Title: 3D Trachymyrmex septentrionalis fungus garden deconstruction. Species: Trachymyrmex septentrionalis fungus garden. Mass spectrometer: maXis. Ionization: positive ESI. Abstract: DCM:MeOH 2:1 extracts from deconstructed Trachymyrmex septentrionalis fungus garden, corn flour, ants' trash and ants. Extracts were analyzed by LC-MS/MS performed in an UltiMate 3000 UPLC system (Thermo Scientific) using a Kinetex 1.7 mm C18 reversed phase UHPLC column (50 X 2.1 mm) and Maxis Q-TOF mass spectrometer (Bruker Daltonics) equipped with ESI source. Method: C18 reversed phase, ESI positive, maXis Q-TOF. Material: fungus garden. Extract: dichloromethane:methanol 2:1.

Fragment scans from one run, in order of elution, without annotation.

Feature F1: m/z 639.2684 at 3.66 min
| m/z | rel. int. |
|---|---|
| 130.0887 | 4 |
| 201.1358 | 4 |
| 239.0564 | 8 |
| 257.0672 | 27 |
| 275.0802 | 100 |
| 276.0815 | 12 |
| 277.0834 | 5 |
| 439.1638 | 51 |
| 440.1683 | 11 |
| 602.0197 | 13 |

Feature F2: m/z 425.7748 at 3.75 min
| m/z | rel. int. |
|---|---|
| 123.1163 | 31 |
| 145.0489 | 9 |
| 166.0523 | 9 |
| 184.0846 | 7 |
| 184.1698 | 10 |
| 202.1089 | 71 |
| 203.1091 | 13 |
| 204.0691 | 10 |
| 234.1111 | 100 |
| 262.1084 | 7 |
| 284.1808 | 8 |
| 285.1845 | 15 |
| 297.6989 | 12 |
| 324.2196 | 9 |
| 331.2102 | 7 |
| 342.0603 | 13 |
| 384.7283 | 12 |
| 425.7762 | 10 |

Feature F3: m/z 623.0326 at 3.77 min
| m/z | rel. int. |
|---|---|
| 269.9364 | 5 |
| 287.9466 | 5 |
| 289.9432 | 7 |
| 291.9380 | 5 |
| 331.9536 | 14 |
| 351.9594 | 8 |
| 393.9706 | 28 |
| 413.9779 | 17 |
| 415.9733 | 16 |
| 455.9867 | 22 |
| 457.9821 | 6 |
| 475.9942 | 22 |
| 477.9888 | 43 |
| 540.0059 | 100 |
| 541.0073 | 12 |
| 558.0164 | 37 |
| 559.0210 | 5 |
| 623.0316 | 92 |

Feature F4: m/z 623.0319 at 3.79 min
| m/z | rel. int. |
|---|---|
| 289.9428 | 7 |
| 329.9582 | 4 |
| 331.9531 | 12 |
| 351.9597 | 8 |
| 353.9560 | 5 |
| 373.9622 | 4 |
| 393.9698 | 24 |
| 413.9759 | 15 |
| 415.9714 | 15 |
| 455.9886 | 20 |
| 457.9825 | 7 |
| 475.9937 | 24 |
| 477.9886 | 39 |
| 478.9838 | 4 |
| 540.0056 | 100 |
| 541.0076 | 12 |
| 558.0160 | 36 |
| 623.0314 | 89 |

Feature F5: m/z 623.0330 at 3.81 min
| m/z | rel. int. |
|---|---|
| 287.9453 | 5 |
| 289.9444 | 8 |
| 329.9574 | 5 |
| 331.9537 | 12 |
| 351.9601 | 10 |
| 353.9558 | 6 |
| 393.9703 | 25 |
| 413.9768 | 14 |
| 415.9706 | 15 |
| 455.9858 | 20 |
| 457.9841 | 6 |
| 475.9931 | 23 |
| 477.9888 | 41 |
| 478.9868 | 5 |
| 540.0048 | 100 |
| 541.0090 | 13 |
| 558.0165 | 31 |
| 623.0316 | 93 |

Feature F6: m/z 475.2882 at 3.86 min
| m/z | rel. int. |
|---|---|
| 120.0806 | 8 |
| 142.0883 | 5 |
| 158.1077 | 6 |
| 161.1041 | 5 |
| 175.0939 | 5 |
| 198.1827 | 5 |
| 217.0951 | 5 |
| 259.1754 | 6 |
| 261.1305 | 16 |
| 262.1269 | 6 |
| 275.1100 | 99 |
| 276.1129 | 9 |
| 399.2693 | 5 |
| 417.2807 | 6 |
| 457.2761 | 84 |
| 458.2798 | 21 |
| 473.2708 | 9 |
| 475.2869 | 100 |

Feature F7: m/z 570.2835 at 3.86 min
| m/z | rel. int. |
|---|---|
| 125.0176 | 6 |
| 143.0286 | 32 |
| 185.0978 | 6 |
| 187.0202 | 5 |
| 201.0948 | 7 |
| 202.1015 | 100 |
| 203.1040 | 11 |
| 222.0460 | 4 |
| 228.0822 | 7 |
| 230.1033 | 4 |
| 245.0784 | 5 |
| 246.0891 | 57 |
| 247.0941 | 6 |
| 248.0871 | 8 |
| 285.1913 | 4 |
| 568.3160 | 5 |
| 570.2763 | 9 |

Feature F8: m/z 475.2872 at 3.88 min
| m/z | rel. int. |
|---|---|
| 149.0914 | 3 |
| 180.0948 | 3 |
| 185.0919 | 4 |
| 189.0969 | 3 |
| 213.1324 | 3 |
| 217.1049 | 5 |
| 231.1024 | 3 |
| 261.1339 | 15 |
| 275.1107 | 54 |
| 276.1114 | 3 |
| 307.1928 | 3 |
| 399.2674 | 5 |
| 417.2817 | 4 |
| 457.2752 | 37 |
| 458.2784 | 10 |
| 459.2753 | 2 |
| 473.2767 | 3 |
| 475.2871 | 100 |

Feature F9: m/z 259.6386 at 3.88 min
| m/z | rel. int. |
|---|---|
| 99.0170 | 5 |
| 106.0679 | 5 |
| 126.0245 | 10 |
| 127.0333 | 18 |
| 128.0343 | 6 |
| 141.0536 | 5 |
| 157.0797 | 6 |
| 161.0975 | 5 |
| 171.0268 | 5 |
| 173.0795 | 4 |
| 184.0940 | 8 |
| 185.0986 | 100 |
| 186.1028 | 14 |
| 187.0934 | 4 |
| 193.1254 | 5 |
| 229.0874 | 9 |
| 230.1080 | 5 |
| 232.9233 | 5 |

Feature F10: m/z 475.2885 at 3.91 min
| m/z | rel. int. |
|---|---|
| 95.0879 | 4 |
| 119.0902 | 4 |
| 166.0750 | 6 |
| 173.0987 | 3 |
| 185.0948 | 3 |
| 189.0916 | 5 |
| 198.1825 | 4 |
| 202.1111 | 4 |
| 219.1256 | 4 |
| 261.1343 | 17 |
| 275.1122 | 43 |
| 276.1070 | 7 |
| 337.2127 | 4 |
| 457.2344 | 5 |
| 457.2775 | 36 |
| 458.2786 | 9 |
| 459.2647 | 5 |
| 475.2867 | 100 |

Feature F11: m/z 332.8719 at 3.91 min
| m/z | rel. int. |
|---|---|
| 99.0483 | 24 |
| 103.0382 | 11 |
| 105.0714 | 9 |
| 123.1160 | 37 |
| 143.0956 | 20 |
| 145.0499 | 49 |
| 146.0551 | 10 |
| 159.0662 | 36 |
| 169.1053 | 11 |
| 199.0585 | 9 |
| 202.1072 | 100 |
| 203.1159 | 11 |
| 216.1228 | 81 |
| 217.1342 | 26 |
| 227.1413 | 11 |
| 228.1251 | 15 |
| 245.1579 | 26 |
| 259.0496 | 12 |

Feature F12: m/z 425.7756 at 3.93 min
| m/z | rel. int. |
|---|---|
| 123.1181 | 6 |
| 178.0518 | 20 |
| 184.1344 | 6 |
| 192.0667 | 10 |
| 202.1084 | 16 |
| 213.1217 | 5 |
| 234.1126 | 100 |
| 235.1197 | 12 |
| 266.0848 | 5 |
| 284.1866 | 4 |
| 284.6894 | 7 |

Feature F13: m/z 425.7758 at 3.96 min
| m/z | rel. int. |
|---|---|
| 95.0913 | 9 |
| 123.1159 | 34 |
| 166.0555 | 10 |
| 166.1672 | 11 |
| 178.0483 | 10 |
| 184.1310 | 16 |
| 202.1087 | 89 |
| 228.1232 | 16 |
| 234.1158 | 48 |
| 245.1529 | 19 |
| 265.1245 | 11 |
| 266.0811 | 100 |
| 267.0898 | 23 |
| 284.1841 | 22 |
| 296.1212 | 9 |
| 324.2246 | 10 |
| 385.2289 | 13 |
| 425.7745 | 14 |

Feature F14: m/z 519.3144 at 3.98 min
| m/z | rel. int. |
|---|---|
| 261.1270 | 7 |
| 319.1362 | 68 |
| 320.1434 | 8 |
| 483.2951 | 12 |
| 484.3024 | 3 |
| 501.3033 | 41 |
| 502.2996 | 7 |
| 519.3126 | 100 |

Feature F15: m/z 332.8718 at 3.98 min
| m/z | rel. int. |
|---|---|
| 102.0909 | 9 |
| 115.0427 | 23 |
| 123.1165 | 13 |
| 126.0574 | 10 |
| 145.0501 | 27 |
| 159.0638 | 13 |
| 162.0749 | 11 |
| 184.0934 | 8 |
| 202.1067 | 100 |
| 203.1140 | 21 |
| 216.1224 | 76 |
| 217.1274 | 19 |
| 227.1379 | 15 |
| 237.0714 | 9 |
| 242.1429 | 11 |
| 245.1553 | 11 |
| 324.2090 | 13 |
| 330.2390 | 12 |

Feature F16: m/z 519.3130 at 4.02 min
| m/z | rel. int. |
|---|---|
| 163.1082 | 4 |
| 187.0865 | 4 |
| 200.0888 | 5 |
| 206.9852 | 4 |
| 213.1232 | 5 |
| 214.1549 | 4 |
| 251.0826 | 4 |
| 319.1365 | 83 |
| 320.1398 | 13 |
| 321.1476 | 4 |
| 351.2009 | 4 |
| 443.2975 | 4 |
| 445.2406 | 5 |
| 461.3033 | 7 |
| 483.2867 | 10 |
| 501.3050 | 33 |
| 502.3044 | 6 |
| 519.3143 | 100 |

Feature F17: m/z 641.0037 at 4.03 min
| m/z | rel. int. |
|---|---|
| 168.0778 | 11 |
| 217.0940 | 17 |
| 243.1677 | 11 |
| 276.1524 | 15 |
| 279.1906 | 19 |
| 403.1615 | 15 |
| 429.1070 | 15 |
| 475.6910 | 16 |
| 540.0071 | 13 |
| 546.2076 | 20 |
| 547.2332 | 32 |
| 602.0203 | 100 |
| 603.0366 | 41 |
| 615.2970 | 13 |
| 622.0297 | 55 |
| 637.4235 | 19 |
| 639.2769 | 16 |
| 641.0013 | 44 |

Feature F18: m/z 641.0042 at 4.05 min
| m/z | rel. int. |
|---|---|
| 142.0900 | 13 |
| 188.0712 | 9 |
| 213.1243 | 11 |
| 215.1357 | 12 |
| 247.0937 | 9 |
| 299.1265 | 11 |
| 379.0593 | 15 |
| 403.1726 | 9 |
| 473.2570 | 9 |
| 530.2186 | 10 |
| 540.0101 | 10 |
| 546.2100 | 10 |
| 562.0152 | 10 |
| 601.9562 | 10 |
| 602.0261 | 100 |
| 603.0314 | 16 |
| 622.0352 | 40 |
| 638.4064 | 18 |

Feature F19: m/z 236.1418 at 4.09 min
| m/z | rel. int. |
|---|---|
| 99.0504 | 5 |
| 123.1211 | 5 |
| 136.0535 | 46 |
| 137.0615 | 5 |
| 138.0514 | 10 |
| 142.1230 | 100 |
| 143.1010 | 5 |
| 143.1278 | 5 |
| 236.1438 | 10 |

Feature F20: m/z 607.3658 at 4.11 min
| m/z | rel. int. |
|---|---|
| 101.0781 | 8 |
| 120.0833 | 9 |
| 169.1618 | 6 |
| 186.1039 | 9 |
| 192.0620 | 6 |
| 225.0440 | 6 |
| 243.1345 | 6 |
| 343.2097 | 6 |
| 407.1844 | 35 |
| 408.1898 | 12 |
| 417.1703 | 6 |
| 422.0755 | 6 |
| 458.2235 | 6 |
| 539.7747 | 6 |
| 583.5987 | 7 |
| 589.3575 | 35 |
| 605.3531 | 9 |
| 607.3644 | 100 |

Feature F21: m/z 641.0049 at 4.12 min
| m/z | rel. int. |
|---|---|
| 140.0868 | 9 |
| 201.1264 | 8 |
| 205.0747 | 7 |
| 223.0934 | 7 |
| 225.0649 | 7 |
| 301.0560 | 8 |
| 303.1425 | 7 |
| 345.1736 | 7 |
| 505.1248 | 8 |
| 537.9924 | 8 |
| 540.0097 | 15 |
| 582.0300 | 7 |
| 602.0237 | 100 |
| 603.0198 | 9 |
| 622.0227 | 17 |
| 637.4147 | 11 |
| 638.4149 | 16 |
| 640.9982 | 15 |

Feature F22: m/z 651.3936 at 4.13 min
| m/z | rel. int. |
|---|---|
| 135.1192 | 2 |
| 169.1379 | 2 |
| 217.1478 | 2 |
| 224.0387 | 2 |
| 262.1096 | 2 |
| 268.0980 | 7 |
| 269.0995 | 3 |
| 359.1487 | 2 |
| 375.2132 | 2 |
| 451.2167 | 19 |
| 452.2162 | 2 |
| 523.0886 | 2 |
| 593.3712 | 3 |
| 615.3746 | 8 |
| 633.3809 | 15 |
| 634.3860 | 4 |
| 635.3981 | 3 |
| 651.3945 | 100 |

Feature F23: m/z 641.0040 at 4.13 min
| m/z | rel. int. |
|---|---|
| 100.9529 | 9 |
| 136.0774 | 8 |
| 188.0941 | 8 |
| 202.1351 | 9 |
| 204.0360 | 11 |
| 209.1553 | 10 |
| 213.1211 | 9 |
| 268.1037 | 9 |
| 330.0741 | 19 |
| 342.1394 | 8 |
| 366.0651 | 8 |
| 529.3379 | 8 |
| 538.0021 | 8 |
| 563.1657 | 9 |
| 582.0233 | 19 |
| 602.0266 | 100 |
| 603.0247 | 9 |
| 641.0047 | 36 |

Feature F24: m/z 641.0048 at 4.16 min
| m/z | rel. int. |
|---|---|
| 284.1392 | 10 |
| 294.2099 | 10 |
| 296.0828 | 11 |
| 308.9938 | 10 |
| 312.0659 | 11 |
| 328.0614 | 17 |
| 330.0683 | 22 |
| 373.9621 | 12 |
| 461.1474 | 9 |
| 482.1737 | 9 |
| 511.2437 | 42 |
| 512.2407 | 12 |
| 540.0128 | 19 |
| 602.0179 | 100 |
| 603.0334 | 20 |
| 631.0379 | 10 |
| 638.4067 | 10 |
| 640.9996 | 18 |

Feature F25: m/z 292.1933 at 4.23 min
| m/z | rel. int. |
|---|---|
| 102.0933 | 30 |
| 116.0384 | 9 |
| 116.1045 | 7 |
| 123.1187 | 21 |
| 124.1193 | 7 |
| 145.0505 | 43 |
| 149.0943 | 11 |
| 159.0592 | 10 |
| 188.1041 | 7 |
| 199.1039 | 8 |
| 202.1060 | 100 |
| 203.1119 | 16 |
| 209.1214 | 11 |
| 216.1261 | 39 |
| 227.1357 | 14 |
| 228.1328 | 7 |
| 229.1301 | 11 |
| 245.1497 | 10 |

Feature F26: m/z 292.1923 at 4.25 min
| m/z | rel. int. |
|---|---|
| 102.0917 | 10 |
| 115.0430 | 7 |
| 119.0808 | 7 |
| 123.1178 | 32 |
| 145.0276 | 6 |
| 145.0501 | 34 |
| 149.0955 | 13 |
| 159.0643 | 17 |
| 184.1349 | 7 |
| 202.1076 | 100 |
| 203.1102 | 9 |
| 204.1039 | 7 |
| 216.1212 | 36 |
| 217.1284 | 9 |
| 227.1499 | 6 |
| 242.1267 | 6 |
| 245.1462 | 11 |
| 284.1910 | 12 |

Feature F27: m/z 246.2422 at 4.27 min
| m/z | rel. int. |
|---|---|
| 102.0967 | 13 |
| 103.0945 | 6 |
| 120.0864 | 6 |
| 124.0881 | 12 |
| 155.0179 | 5 |
| 179.0489 | 6 |
| 180.9909 | 5 |
| 187.1521 | 7 |
| 203.2212 | 8 |
| 210.1531 | 7 |
| 228.2340 | 26 |
| 229.2295 | 11 |
| 237.0810 | 7 |
| 244.2634 | 6 |
| 246.2416 | 100 |

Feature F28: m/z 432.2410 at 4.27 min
| m/z | rel. int. |
|---|---|
| 95.0492 | 28 |
| 121.1051 | 18 |
| 146.0239 | 20 |
| 149.1154 | 14 |
| 154.1546 | 17 |
| 197.0813 | 15 |
| 198.1853 | 83 |
| 199.1904 | 31 |
| 209.1233 | 35 |
| 226.0847 | 14 |
| 231.0827 | 30 |
| 242.1185 | 37 |
| 254.1575 | 14 |
| 258.1450 | 13 |
| 293.2099 | 25 |
| 294.2099 | 18 |
| 413.2479 | 100 |
| 414.2660 | 28 |

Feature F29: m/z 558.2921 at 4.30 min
| m/z | rel. int. |
|---|---|
| 408.2379 | 44 |
| 409.2413 | 11 |
| 426.2497 | 100 |
| 427.2513 | 24 |

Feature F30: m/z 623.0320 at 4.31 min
| m/z | rel. int. |
|---|---|
| 287.9491 | 5 |
| 289.9419 | 6 |
| 331.9526 | 12 |
| 351.9608 | 10 |
| 353.9545 | 5 |
| 393.9696 | 22 |
| 413.9757 | 14 |
| 415.9726 | 15 |
| 455.9871 | 18 |
| 457.9797 | 7 |
| 475.9921 | 23 |
| 477.9891 | 37 |
| 478.9883 | 5 |
| 540.0056 | 100 |
| 541.0095 | 14 |
| 558.0158 | 35 |
| 559.0187 | 5 |
| 623.0306 | 92 |

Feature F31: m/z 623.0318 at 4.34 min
| m/z | rel. int. |
|---|---|
| 287.9464 | 4 |
| 289.9440 | 6 |
| 331.9528 | 10 |
| 351.9611 | 8 |
| 373.9615 | 4 |
| 393.9707 | 20 |
| 395.9654 | 5 |
| 413.9764 | 15 |
| 415.9728 | 13 |
| 455.9879 | 18 |
| 457.9831 | 6 |
| 475.9937 | 23 |
| 477.9903 | 39 |
| 478.9866 | 6 |
| 540.0054 | 100 |
| 541.0067 | 12 |
| 558.0168 | 33 |
| 623.0316 | 95 |

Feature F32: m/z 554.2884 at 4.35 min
| m/z | rel. int. |
|---|---|
| 95.0618 | 10 |
| 121.0430 | 7 |
| 138.1037 | 7 |
| 139.0497 | 7 |
| 153.1241 | 9 |
| 154.1359 | 24 |
| 197.1166 | 26 |
| 198.1252 | 100 |
| 199.1239 | 10 |
| 209.1211 | 6 |
| 212.1052 | 21 |
| 215.1421 | 7 |
| 244.0800 | 6 |
| 261.0619 | 9 |
| 289.0941 | 6 |
| 387.2808 | 6 |
| 455.1751 | 8 |
| 510.2739 | 6 |

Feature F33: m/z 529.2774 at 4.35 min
| m/z | rel. int. |
|---|---|
| 119.0828 | 5 |
| 123.1172 | 5 |
| 185.1096 | 4 |
| 244.1622 | 4 |
| 255.1405 | 5 |
| 263.0961 | 4 |
| 264.9244 | 4 |
| 277.1378 | 5 |
| 277.1832 | 8 |
| 285.1772 | 4 |
| 305.2075 | 4 |
| 309.0718 | 4 |
| 328.1670 | 4 |
| 403.2073 | 61 |
| 404.2077 | 9 |
| 527.2458 | 4 |
| 527.3511 | 5 |
| 529.2776 | 100 |

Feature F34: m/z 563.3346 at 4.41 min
| m/z | rel. int. |
|---|---|
| 100.0809 | 7 |
| 115.0428 | 10 |
| 125.0021 | 8 |
| 184.0735 | 17 |
| 185.0999 | 10 |
| 213.1321 | 7 |
| 257.1133 | 7 |
| 262.1461 | 7 |
| 325.1470 | 9 |
| 349.1982 | 8 |
| 363.1666 | 52 |
| 375.2141 | 7 |
| 377.0231 | 8 |
| 404.1983 | 8 |
| 442.9999 | 7 |
| 545.3372 | 26 |
| 546.3428 | 10 |
| 563.3383 | 100 |

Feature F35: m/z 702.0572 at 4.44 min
| m/z | rel. int. |
|---|---|
| 129.0883 | 7 |
| 136.0751 | 13 |
| 185.1023 | 7 |
| 199.1817 | 8 |
| 230.0993 | 11 |
| 247.0957 | 8 |
| 248.0916 | 7 |
| 277.1716 | 8 |
| 354.1278 | 7 |
| 471.2327 | 9 |
| 488.0364 | 7 |
| 513.2756 | 7 |
| 622.0372 | 7 |
| 640.9902 | 9 |
| 644.0125 | 100 |
| 645.0150 | 20 |
| 646.0071 | 10 |
| 700.4106 | 12 |

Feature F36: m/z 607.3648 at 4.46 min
| m/z | rel. int. |
|---|---|
| 102.0562 | 8 |
| 123.1211 | 6 |
| 159.0898 | 11 |
| 174.0214 | 7 |
| 184.1652 | 7 |
| 217.1663 | 7 |
| 263.1736 | 7 |
| 302.1097 | 8 |
| 312.0968 | 7 |
| 319.0377 | 7 |
| 345.2075 | 8 |
| 351.8474 | 7 |
| 407.1613 | 7 |
| 407.2012 | 11 |
| 432.0795 | 7 |
| 589.3573 | 19 |
| 605.3654 | 8 |
| 607.3653 | 100 |

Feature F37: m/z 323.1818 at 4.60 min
| m/z | rel. int. |
|---|---|
| 107.0457 | 19 |
| 108.0560 | 8 |
| 109.0270 | 8 |
| 133.1006 | 7 |
| 137.0885 | 7 |
| 145.0493 | 21 |
| 145.0995 | 7 |
| 165.0930 | 15 |
| 177.0922 | 9 |
| 195.0218 | 11 |
| 202.1076 | 18 |
| 203.1100 | 10 |
| 207.1357 | 11 |
| 211.0574 | 8 |
| 223.1434 | 8 |
| 225.1121 | 67 |
| 260.1200 | 10 |
| 323.1835 | 100 |

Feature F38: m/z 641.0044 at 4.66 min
| m/z | rel. int. |
|---|---|
| 145.0832 | 9 |
| 170.1342 | 8 |
| 214.1642 | 13 |
| 216.1209 | 9 |
| 274.1409 | 8 |
| 285.1750 | 11 |
| 303.1815 | 9 |
| 395.2031 | 10 |
| 398.2054 | 8 |
| 455.9848 | 8 |
| 582.0121 | 13 |
| 598.2591 | 8 |
| 601.9537 | 9 |
| 602.0231 | 100 |
| 603.0161 | 12 |
| 622.0338 | 15 |
| 630.9952 | 8 |
| 640.9977 | 10 |

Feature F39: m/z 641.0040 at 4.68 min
| m/z | rel. int. |
|---|---|
| 143.0733 | 8 |
| 177.1195 | 8 |
| 185.0771 | 8 |
| 216.1250 | 10 |
| 231.0778 | 9 |
| 265.1237 | 8 |
| 518.3973 | 8 |
| 520.0096 | 8 |
| 539.9978 | 12 |
| 557.3441 | 8 |
| 565.1965 | 8 |
| 594.2670 | 8 |
| 602.0240 | 100 |
| 603.0148 | 11 |
| 616.2598 | 11 |
| 638.3671 | 10 |
| 639.3566 | 8 |
| 641.0115 | 17 |

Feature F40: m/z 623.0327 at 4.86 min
| m/z | rel. int. |
|---|---|
| 289.9428 | 8 |
| 290.9280 | 5 |
| 329.9572 | 5 |
| 331.9536 | 11 |
| 333.9500 | 5 |
| 351.9605 | 8 |
| 393.9696 | 23 |
| 413.9765 | 14 |
| 415.9719 | 16 |
| 455.9877 | 19 |
| 457.9839 | 6 |
| 475.9924 | 22 |
| 477.9895 | 38 |
| 540.0060 | 100 |
| 541.0088 | 12 |
| 558.0161 | 31 |
| 559.0182 | 6 |
| 623.0323 | 99 |

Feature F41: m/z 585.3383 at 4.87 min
| m/z | rel. int. |
|---|---|
| 115.0408 | 9 |
| 123.1166 | 6 |
| 159.0663 | 16 |
| 176.0908 | 5 |
| 202.1090 | 10 |
| 216.1228 | 100 |
| 217.1273 | 17 |
| 242.1428 | 6 |
| 349.1943 | 5 |
| 371.2122 | 19 |
| 558.0233 | 9 |
| 585.3340 | 10 |

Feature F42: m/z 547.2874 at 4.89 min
| m/z | rel. int. |
|---|---|
| 163.1088 | 4 |
| 164.0786 | 3 |
| 193.0856 | 8 |
| 205.0807 | 9 |
| 206.0852 | 3 |
| 206.1300 | 4 |
| 249.0637 | 3 |
| 259.0907 | 3 |
| 261.1437 | 10 |
| 262.1517 | 2 |
| 275.0884 | 2 |
| 277.1791 | 7 |
| 303.1768 | 2 |
| 431.2461 | 2 |
| 443.2352 | 4 |
| 459.2343 | 10 |
| 460.2391 | 5 |
| 547.2859 | 100 |

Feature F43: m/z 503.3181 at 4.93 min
| m/z | rel. int. |
|---|---|
| 261.1318 | 10 |
| 319.1362 | 100 |
| 320.1383 | 17 |
| 485.3068 | 61 |
| 486.3081 | 12 |
| 503.3171 | 63 |

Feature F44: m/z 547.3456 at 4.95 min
| m/z | rel. int. |
|---|---|
| 224.0388 | 5 |
| 305.1559 | 7 |
| 363.1626 | 61 |
| 364.1646 | 10 |
| 365.1677 | 3 |
| 471.3291 | 5 |
| 489.3517 | 3 |
| 529.3341 | 64 |
| 530.3386 | 13 |
| 531.3400 | 3 |
| 547.3446 | 100 |

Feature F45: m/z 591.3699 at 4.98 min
| m/z | rel. int. |
|---|---|
| 349.1882 | 2 |
| 407.1872 | 18 |
| 408.1831 | 3 |
| 533.3666 | 3 |
| 573.3623 | 41 |
| 574.3651 | 10 |
| 575.3658 | 2 |
| 591.3723 | 100 |

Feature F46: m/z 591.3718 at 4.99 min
| m/z | rel. int. |
|---|---|
| 256.0363 | 2 |
| 349.1854 | 2 |
| 407.1880 | 32 |
| 515.3532 | 3 |
| 533.3687 | 3 |
| 534.3742 | 2 |
| 573.3618 | 44 |
| 574.3634 | 9 |
| 575.3670 | 3 |
| 591.3714 | 100 |

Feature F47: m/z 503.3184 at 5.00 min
| m/z | rel. int. |
|---|---|
| 252.1391 | 4 |
| 261.1287 | 8 |
| 288.1625 | 4 |
| 319.1355 | 100 |
| 320.1446 | 15 |
| 445.3130 | 6 |
| 485.3079 | 94 |
| 486.3092 | 10 |
| 503.3164 | 60 |

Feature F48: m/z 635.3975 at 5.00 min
| m/z | rel. int. |
|---|---|
| 393.2236 | 1 |
| 433.2127 | 1 |
| 451.2159 | 12 |
| 452.2175 | 2 |
| 559.3793 | 1 |
| 560.3802 | 1 |
| 578.3906 | 1 |
| 617.3889 | 22 |
| 618.3912 | 7 |
| 619.4030 | 1 |
| 635.3979 | 100 |

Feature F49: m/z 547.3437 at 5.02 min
| m/z | rel. int. |
|---|---|
| 305.1591 | 8 |
| 363.1621 | 71 |
| 364.1653 | 13 |
| 471.3263 | 6 |
| 489.3505 | 6 |
| 529.3353 | 80 |
| 530.3391 | 20 |
| 531.3321 | 3 |
| 545.2645 | 6 |
| 547.3446 | 100 |

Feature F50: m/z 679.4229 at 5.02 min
| m/z | rel. int. |
|---|---|
| 177.1110 | 1 |
| 201.1262 | 1 |
| 207.0528 | 1 |
| 437.2498 | 1 |
| 495.2401 | 4 |
| 496.2453 | 1 |
| 522.2749 | 1 |
| 589.3172 | 1 |
| 604.4039 | 1 |
| 621.4007 | 1 |
| 621.4255 | 1 |
| 622.4269 | 1 |
| 661.4131 | 10 |
| 662.4203 | 6 |
| 663.4020 | 1 |
| 669.2015 | 1 |
| 677.4202 | 1 |
| 679.4224 | 100 |

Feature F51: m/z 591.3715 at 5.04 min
| m/z | rel. int. |
|---|---|
| 239.1390 | 3 |
| 285.1467 | 2 |
| 349.1853 | 3 |
| 398.2225 | 2 |
| 407.1879 | 15 |
| 408.1865 | 3 |
| 515.3514 | 4 |
| 533.3652 | 6 |
| 573.3589 | 37 |
| 574.3624 | 12 |
| 575.3684 | 2 |
| 591.3724 | 100 |

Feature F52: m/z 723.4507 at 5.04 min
| m/z | rel. int. |
|---|---|
| 133.0805 | 1 |
| 186.0994 | 1 |
| 212.1039 | 1 |
| 233.1520 | 1 |
| 287.0772 | 1 |
| 299.0866 | 2 |
| 365.1584 | 2 |
| 395.1432 | 2 |
| 395.1775 | 1 |
| 413.1788 | 3 |
| 539.2687 | 4 |
| 540.2630 | 2 |
| 665.4285 | 2 |
| 666.4510 | 1 |
| 705.4451 | 7 |
| 706.4513 | 3 |
| 707.4549 | 2 |
| 723.4520 | 100 |

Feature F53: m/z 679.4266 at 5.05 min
| m/z | rel. int. |
|---|---|
| 111.1208 | 2 |
| 184.0688 | 2 |
| 267.1889 | 2 |
| 277.1184 | 2 |
| 299.0865 | 2 |
| 306.2346 | 2 |
| 351.1674 | 3 |
| 351.2083 | 3 |
| 355.1895 | 2 |
| 367.1768 | 3 |
| 383.0133 | 2 |
| 383.1735 | 2 |
| 495.2441 | 4 |
| 661.4124 | 22 |
| 662.4101 | 6 |
| 677.3687 | 2 |
| 677.3989 | 2 |
| 679.4221 | 100 |

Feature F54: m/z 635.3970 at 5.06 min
| m/z | rel. int. |
|---|---|
| 184.0942 | 1 |
| 277.0995 | 1 |
| 304.1636 | 1 |
| 309.1696 | 1 |
| 349.2023 | 1 |
| 367.1807 | 1 |
| 393.2108 | 1 |
| 451.2166 | 9 |
| 452.2155 | 3 |
| 559.3827 | 1 |
| 577.3904 | 4 |
| 578.3806 | 1 |
| 617.3892 | 23 |
| 618.3923 | 6 |
| 619.3994 | 2 |
| 635.3966 | 100 |

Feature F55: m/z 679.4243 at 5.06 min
| m/z | rel. int. |
|---|---|
| 133.0887 | 1 |
| 495.2386 | 5 |
| 496.2434 | 1 |
| 603.4106 | 1 |
| 621.4205 | 2 |
| 622.4128 | 1 |
| 661.4126 | 15 |
| 662.4136 | 4 |
| 663.4143 | 1 |
| 679.4242 | 100 |

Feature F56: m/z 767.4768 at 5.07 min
| m/z | rel. int. |
|---|---|
| 141.1347 | 2 |
| 163.1510 | 3 |
| 175.1070 | 2 |
| 213.1333 | 2 |
| 228.1455 | 2 |
| 230.0741 | 2 |
| 296.1387 | 2 |
| 341.1915 | 2 |
| 354.0839 | 2 |
| 379.2037 | 2 |
| 406.2577 | 2 |
| 454.1989 | 2 |
| 480.2481 | 2 |
| 622.0387 | 4 |
| 661.0039 | 2 |
| 702.0722 | 2 |
| 749.4612 | 6 |
| 767.4766 | 100 |

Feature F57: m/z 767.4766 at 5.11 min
| m/z | rel. int. |
|---|---|
| 125.1030 | 1 |
| 191.1202 | 1 |
| 226.9506 | 1 |
| 237.0808 | 1 |
| 307.1942 | 1 |
| 335.0933 | 1 |
| 381.1406 | 1 |
| 396.6843 | 1 |
| 441.2368 | 1 |
| 453.2620 | 1 |
| 543.1989 | 1 |
| 583.2897 | 3 |
| 602.0364 | 2 |
| 709.4659 | 2 |
| 710.4741 | 1 |
| 749.4656 | 8 |
| 750.4667 | 2 |
| 767.4749 | 100 |

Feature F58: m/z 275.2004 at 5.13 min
| m/z | rel. int. |
|---|---|
| 105.0715 | 55 |
| 107.0510 | 37 |
| 117.0707 | 22 |
| 131.0866 | 27 |
| 133.1032 | 38 |
| 145.0647 | 34 |
| 145.1016 | 35 |
| 147.1161 | 21 |
| 159.0805 | 24 |
| 159.1179 | 100 |
| 161.0972 | 51 |
| 163.1144 | 29 |
| 175.1122 | 76 |
| 177.1281 | 26 |
| 187.1093 | 21 |
| 201.1274 | 76 |
| 257.1935 | 21 |
| 275.1985 | 61 |

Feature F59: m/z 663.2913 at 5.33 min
| m/z | rel. int. |
|---|---|
| 95.0873 | 6 |
| 155.0123 | 6 |
| 189.1640 | 5 |
| 263.2351 | 4 |
| 333.2065 | 10 |
| 334.2119 | 8 |
| 335.2179 | 13 |
| 337.2320 | 19 |
| 337.2735 | 100 |
| 338.2751 | 22 |
| 349.2023 | 9 |
| 350.2031 | 5 |
| 367.1823 | 5 |
| 622.0302 | 6 |

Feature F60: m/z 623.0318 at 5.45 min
| m/z | rel. int. |
|---|---|
| 289.9436 | 5 |
| 291.9375 | 4 |
| 331.9529 | 8 |
| 351.9589 | 8 |
| 353.9533 | 5 |
| 393.9690 | 23 |
| 413.9746 | 15 |
| 415.9697 | 12 |
| 455.9857 | 17 |
| 457.9818 | 5 |
| 475.9928 | 20 |
| 477.9890 | 40 |
| 478.9889 | 6 |
| 540.0051 | 100 |
| 541.0079 | 11 |
| 558.0164 | 30 |
| 559.0203 | 5 |
| 623.0320 | 100 |

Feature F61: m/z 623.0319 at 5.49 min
| m/z | rel. int. |
|---|---|
| 269.9376 | 5 |
| 283.0178 | 12 |
| 289.9439 | 8 |
| 331.9538 | 10 |
| 351.9598 | 9 |
| 353.9568 | 4 |
| 393.9710 | 20 |
| 413.9770 | 12 |
| 415.9719 | 15 |
| 455.9868 | 17 |
| 457.9846 | 4 |
| 475.9929 | 20 |
| 477.9886 | 37 |
| 478.9843 | 4 |
| 540.0066 | 89 |
| 541.0089 | 10 |
| 558.0162 | 33 |
| 623.0318 | 100 |

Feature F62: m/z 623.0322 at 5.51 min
| m/z | rel. int. |
|---|---|
| 283.0177 | 6 |
| 289.9431 | 8 |
| 331.9534 | 11 |
| 351.9593 | 9 |
| 353.9553 | 6 |
| 373.9630 | 4 |
| 393.9698 | 23 |
| 413.9770 | 14 |
| 415.9716 | 14 |
| 455.9857 | 17 |
| 457.9818 | 7 |
| 475.9929 | 20 |
| 477.9889 | 39 |
| 478.9831 | 5 |
| 540.0048 | 97 |
| 541.0079 | 11 |
| 558.0162 | 34 |
| 623.0319 | 100 |

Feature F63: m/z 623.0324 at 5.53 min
| m/z | rel. int. |
|---|---|
| 287.9472 | 4 |
| 289.9457 | 6 |
| 331.9528 | 13 |
| 351.9595 | 10 |
| 373.9641 | 4 |
| 393.9695 | 23 |
| 395.9683 | 4 |
| 413.9764 | 13 |
| 415.9714 | 16 |
| 455.9879 | 17 |
| 457.9854 | 6 |
| 475.9941 | 25 |
| 477.9891 | 38 |
| 478.9872 | 5 |
| 540.0057 | 97 |
| 541.0093 | 12 |
| 558.0167 | 32 |
| 623.0334 | 100 |

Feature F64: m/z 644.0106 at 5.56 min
| m/z | rel. int. |
|---|---|
| 148.1170 | 4 |
| 186.1031 | 6 |
| 194.1148 | 5 |
| 230.0996 | 7 |
| 289.0027 | 8 |
| 331.1879 | 100 |
| 332.1910 | 27 |
| 333.2014 | 12 |
| 335.1883 | 8 |
| 335.2191 | 57 |
| 336.2222 | 8 |
| 337.2228 | 8 |
| 337.2720 | 10 |
| 338.2772 | 8 |
| 365.1619 | 6 |
| 602.0272 | 6 |
| 603.0216 | 5 |
| 644.0112 | 10 |

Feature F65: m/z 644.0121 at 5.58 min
| m/z | rel. int. |
|---|---|
| 207.9960 | 4 |
| 331.1879 | 95 |
| 332.1954 | 18 |
| 333.1972 | 14 |
| 335.2186 | 100 |
| 336.2208 | 15 |
| 337.2203 | 6 |
| 337.2699 | 10 |
| 338.2715 | 5 |
| 644.0037 | 5 |

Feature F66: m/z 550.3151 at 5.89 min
| m/z | rel. int. |
|---|---|
| 109.1031 | 7 |
| 116.0751 | 14 |
| 130.0857 | 7 |
| 132.1052 | 7 |
| 171.1589 | 7 |
| 194.1171 | 11 |
| 222.1864 | 23 |
| 224.2029 | 18 |
| 243.0839 | 7 |
| 311.1902 | 7 |
| 314.1954 | 7 |
| 325.2086 | 17 |
| 337.2363 | 7 |
| 337.2733 | 100 |
| 338.2775 | 26 |
| 353.2760 | 7 |
| 381.2745 | 97 |
| 394.2923 | 13 |

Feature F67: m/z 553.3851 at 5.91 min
| m/z | rel. int. |
|---|---|
| 132.1015 | 6 |
| 142.1231 | 7 |
| 154.1214 | 5 |
| 166.1221 | 7 |
| 168.1763 | 25 |
| 194.1161 | 16 |
| 222.1866 | 55 |
| 223.1852 | 11 |
| 224.2038 | 14 |
| 268.1930 | 13 |
| 307.2779 | 16 |
| 309.2867 | 8 |
| 325.2175 | 11 |
| 327.2662 | 7 |
| 353.2819 | 14 |
| 381.2736 | 100 |
| 382.2769 | 33 |
| 394.3006 | 6 |

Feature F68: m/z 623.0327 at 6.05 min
| m/z | rel. int. |
|---|---|
| 287.9484 | 4 |
| 289.9430 | 6 |
| 291.9391 | 4 |
| 331.9541 | 10 |
| 351.9580 | 7 |
| 353.9562 | 5 |
| 393.9705 | 19 |
| 413.9758 | 11 |
| 415.9737 | 13 |
| 455.9879 | 20 |
| 457.9848 | 6 |
| 475.9918 | 19 |
| 477.9894 | 36 |
| 478.9861 | 4 |
| 540.0054 | 96 |
| 541.0104 | 11 |
| 558.0168 | 30 |
| 623.0322 | 100 |

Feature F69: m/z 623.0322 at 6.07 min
| m/z | rel. int. |
|---|---|
| 287.9474 | 5 |
| 289.9433 | 7 |
| 291.9399 | 6 |
| 331.9538 | 11 |
| 333.9478 | 5 |
| 351.9597 | 9 |
| 353.9542 | 5 |
| 393.9687 | 21 |
| 413.9774 | 13 |
| 415.9722 | 13 |
| 455.9863 | 20 |
| 457.9814 | 6 |
| 475.9927 | 22 |
| 477.9886 | 35 |
| 540.0059 | 100 |
| 541.0076 | 13 |
| 558.0165 | 29 |
| 623.0317 | 95 |

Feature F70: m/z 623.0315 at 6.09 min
| m/z | rel. int. |
|---|---|
| 289.9426 | 5 |
| 331.9524 | 10 |
| 351.9594 | 8 |
| 352.9449 | 4 |
| 353.9542 | 4 |
| 393.9704 | 21 |
| 413.9773 | 13 |
| 415.9729 | 14 |
| 455.9871 | 21 |
| 457.9826 | 7 |
| 475.9933 | 20 |
| 477.9889 | 39 |
| 478.9874 | 5 |
| 540.0064 | 98 |
| 541.0086 | 13 |
| 558.0173 | 32 |
| 623.0319 | 100 |

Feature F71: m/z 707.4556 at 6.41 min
| m/z | rel. int. |
|---|---|
| 184.0747 | 1 |
| 192.0451 | 1 |
| 250.0775 | 1 |
| 264.1516 | 1 |
| 302.1454 | 1 |
| 326.0697 | 1 |
| 337.2635 | 1 |
| 338.2520 | 1 |
| 353.1793 | 1 |
| 413.1215 | 1 |
| 516.1382 | 1 |
| 539.2733 | 2 |
| 540.2756 | 1 |
| 645.0007 | 1 |
| 649.4513 | 2 |
| 650.4445 | 1 |
| 650.4863 | 1 |
| 707.4565 | 100 |

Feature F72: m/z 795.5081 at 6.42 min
| m/z | rel. int. |
|---|---|
| 138.0661 | 3 |
| 181.0509 | 3 |
| 184.0707 | 3 |
| 198.0783 | 3 |
| 249.1167 | 3 |
| 314.9801 | 3 |
| 341.2043 | 3 |
| 349.2229 | 5 |
| 353.2154 | 3 |
| 410.2674 | 3 |
| 437.1941 | 3 |
| 467.3032 | 7 |
| 481.2338 | 4 |
| 485.3258 | 3 |
| 497.2746 | 3 |
| 498.2888 | 4 |
| 737.5102 | 6 |
| 795.5054 | 100 |

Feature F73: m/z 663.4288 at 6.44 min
| m/z | rel. int. |
|---|---|
| 123.1175 | 2 |
| 182.0746 | 1 |
| 184.0743 | 3 |
| 188.0659 | 1 |
| 237.1805 | 1 |
| 315.1931 | 1 |
| 337.2718 | 1 |
| 339.1929 | 1 |
| 356.2257 | 1 |
| 367.2587 | 1 |
| 408.3124 | 1 |
| 495.2407 | 5 |
| 496.2396 | 1 |
| 605.3821 | 1 |
| 605.4299 | 4 |
| 622.0227 | 5 |
| 623.3352 | 1 |
| 663.4281 | 100 |

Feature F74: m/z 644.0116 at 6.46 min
| m/z | rel. int. |
|---|---|
| 107.0921 | 9 |
| 135.0809 | 30 |
| 146.0960 | 19 |
| 164.1075 | 94 |
| 165.0937 | 10 |
| 165.1069 | 14 |
| 182.1221 | 26 |
| 300.2939 | 21 |
| 311.1103 | 100 |
| 347.1482 | 8 |
| 355.2230 | 67 |
| 356.2275 | 17 |
| 446.3611 | 9 |
| 464.2894 | 8 |
| 464.3693 | 37 |
| 641.3878 | 19 |
| 642.3887 | 9 |
| 644.0208 | 20 |
